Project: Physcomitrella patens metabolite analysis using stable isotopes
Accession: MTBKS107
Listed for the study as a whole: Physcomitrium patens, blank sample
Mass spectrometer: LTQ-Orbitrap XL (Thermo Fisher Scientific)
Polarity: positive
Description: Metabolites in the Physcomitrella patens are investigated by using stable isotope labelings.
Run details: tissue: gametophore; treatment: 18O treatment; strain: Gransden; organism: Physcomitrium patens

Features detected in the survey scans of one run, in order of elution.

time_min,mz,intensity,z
11.73,191.954,7.0e4,-
11.73,132.102,6.3e4,-
11.73,184.986,5.0e4,-
11.73,233.980,4.8e4,-
11.73,274.176,3.3e4,1
11.73,112.018,3.1e4,-
11.73,260.975,2.8e4,-
11.73,265.972,2.5e4,-
11.73,250.991,2.1e4,-
11.73,219.948,1.9e4,-
11.77,171.149,1.1e5,-
11.81,182.985,1.0e5,-
11.81,326.149,9.0e4,3
11.81,163.133,5.8e4,1
11.81,488.720,1.7e4,2
11.86,535.188,1.1e5,1
11.86,486.128,2.0e4,-
11.86,229.155,2.0e4,1
11.90,388.183,7.2e4,1
11.90,170.081,5.8e4,-
11.90,370.172,3.7e4,-
11.90,680.224,1.9e4,1
11.94,193.068,2.4e4,-
11.99,174.149,3.2e4,-
11.99,245.077,2.5e4,-
12.03,276.101,1.6e5,1
12.03,165.055,5.2e4,-
12.03,190.071,2.3e4,-
12.07,369.163,4.6e4,3
12.07,247.129,4.6e4,-
12.07,356.137,3.5e4,-
12.07,415.194,1.9e4,-
12.07,136.076,1.8e4,-
12.11,284.134,1.5e5,1
12.11,475.191,8.3e4,1
12.11,105.055,4.0e4,-
12.11,312.165,2.6e4,-
12.11,475.693,2.4e4,-
12.11,267.107,2.2e4,-
12.11,398.202,1.8e4,-
12.15,138.091,1.4e5,-
12.15,663.198,6.5e4,1
12.15,515.111,4.2e4,-
12.15,343.094,2.2e4,-
12.19,171.149,1.2e5,-
12.19,182.985,1.1e5,-
12.19,402.161,7.7e4,1
12.19,314.145,7.2e4,1
12.19,241.155,7.0e4,1
12.19,382.134,6.8e4,1
12.19,666.283,4.9e4,1
12.22,461.188,2.1e4,-
12.26,138.094,1.8e4,-
12.30,274.176,1.3e5,1
12.30,279.004,1.0e5,-
12.30,305.001,6.5e4,-
12.30,165.054,3.7e4,-
12.30,263.975,3.6e4,-
12.30,213.980,2.2e4,-
12.30,138.094,2.1e4,-
12.30,138.089,1.7e4,-
12.30,258.977,1.7e4,-
12.33,373.263,1.5e5,1
12.33,177.647,3.4e4,2
12.33,188.137,2.2e4,-
12.33,197.147,1.9e4,2
12.33,442.119,1.7e4,-
12.37,517.225,7.3e4,1
12.37,136.076,5.2e4,-
12.37,664.231,2.1e4,-
12.37,202.636,1.7e4,2
12.45,311.281,7.3e4,1
12.45,156.144,5.3e4,2
12.49,382.134,1.0e5,1
12.49,133.105,8.3e4,1
12.49,196.140,3.3e4,-
12.49,311.134,2.6e4,-
12.49,328.160,1.8e4,-
12.53,261.145,2.0e4,-
12.57,182.985,1.2e5,1
12.57,158.003,1.0e5,-
12.60,122.068,9.4e4,-
12.60,297.265,7.5e4,1
12.60,294.118,7.0e4,1
12.60,149.136,6.5e4,-
12.60,268.104,6.3e4,-
12.60,255.601,5.0e4,2
12.60,431.203,3.3e4,-
12.60,328.124,2.8e4,-
12.60,574.164,2.5e4,-
12.60,497.198,1.8e4,1
12.60,262.038,1.8e4,-
12.63,212.125,1.4e5,2
12.63,423.243,6.1e4,1
12.63,274.176,5.5e4,1
12.63,361.260,3.6e4,-
12.63,138.095,3.5e4,-
12.63,442.119,3.4e4,1
12.63,138.088,3.2e4,-
12.63,181.134,2.9e4,2
12.63,180.126,2.7e4,-
12.63,138.096,2.6e4,-
12.63,528.368,2.4e4,1
12.63,138.086,2.2e4,-
12.63,213.127,2.0e4,-
12.63,448.127,1.9e4,-
12.63,425.093,1.9e4,-
12.67,227.035,4.5e4,-
12.67,189.131,2.2e4,2
12.67,325.653,1.7e4,2
12.70,646.268,1.8e4,1
12.74,188.092,3.2e4,-
12.74,197.147,2.7e4,-
12.74,350.145,2.3e4,-
12.78,158.003,8.5e4,-
12.78,344.098,2.7e4,-
12.78,650.299,2.4e4,1
12.82,428.122,3.7e4,1
12.82,177.647,2.8e4,-
12.86,510.195,7.8e4,1
12.86,328.160,6.9e4,1
12.86,436.342,5.2e4,-
12.86,311.134,3.1e4,1
12.86,354.286,2.2e4,-
12.86,224.076,2.2e4,-
12.86,402.161,2.1e4,-
12.86,149.081,2.1e4,-
12.86,188.137,1.9e4,-
12.91,311.281,8.2e4,1
12.91,156.144,6.1e4,2
12.91,284.099,3.9e4,-
12.91,261.145,2.5e4,-
12.95,517.178,8.4e4,1
12.95,383.145,3.7e4,1
12.95,258.145,3.3e4,-
12.95,212.626,2.8e4,-
12.99,298.113,1.3e5,1
12.99,557.122,7.0e4,1
12.99,149.136,5.7e4,-
12.99,297.265,5.2e4,-
12.99,664.267,1.9e4,1
12.99,231.050,1.8e4,-
12.99,430.134,1.7e4,1
13.02,189.123,2.4e4,-
13.06,323.069,5.5e4,1
13.10,284.134,1.2e5,1
13.10,250.051,1.1e5,1
13.10,267.107,4.3e4,-
13.10,223.064,1.8e4,-
13.19,186.956,1.2e5,1
13.19,111.020,5.5e4,-
13.19,230.985,4.1e4,-
13.19,234.977,2.1e4,-
13.19,160.108,2.0e4,-
13.19,112.018,1.9e4,-
13.19,343.253,1.7e4,-
13.22,232.027,2.9e4,-
13.22,302.069,2.2e4,-
13.22,646.220,1.8e4,1
13.22,178.027,1.8e4,-
13.26,294.599,1.4e5,2
13.26,268.061,4.7e4,-
13.26,171.029,2.7e4,-
13.30,171.149,1.2e5,-
13.30,182.985,1.2e5,-
13.30,158.003,1.0e5,-
13.30,188.092,4.4e4,-
13.30,188.141,3.0e4,2
13.30,295.601,2.6e4,2
13.30,221.092,2.1e4,-
13.30,369.121,1.9e4,-
13.30,194.118,1.8e4,-
13.34,116.053,3.3e4,-
13.38,351.122,2.1e4,-
13.43,352.137,7.0e4,1
13.43,204.154,2.8e4,2
13.43,343.253,2.1e4,-
13.43,328.160,1.9e4,-
13.43,343.114,1.8e4,-
13.43,407.302,1.8e4,-
13.47,279.107,2.1e4,-
13.51,173.165,1.7e4,-
13.55,496.160,4.6e4,1
13.55,297.118,3.4e4,-
13.55,460.203,3.1e4,1
13.55,135.065,1.7e4,-
13.59,182.985,1.1e5,-
13.59,302.069,7.2e4,1
13.59,204.027,6.3e4,1
13.59,367.117,3.6e4,1
13.59,510.193,2.8e4,1
13.59,369.121,2.7e4,-
13.62,188.137,6.7e4,2
13.62,365.156,3.8e4,-
13.62,188.150,3.2e4,2
13.62,375.263,2.7e4,-
13.62,285.083,2.3e4,-
13.62,181.134,1.9e4,-
13.62,188.158,1.8e4,2
13.66,260.139,3.5e4,-
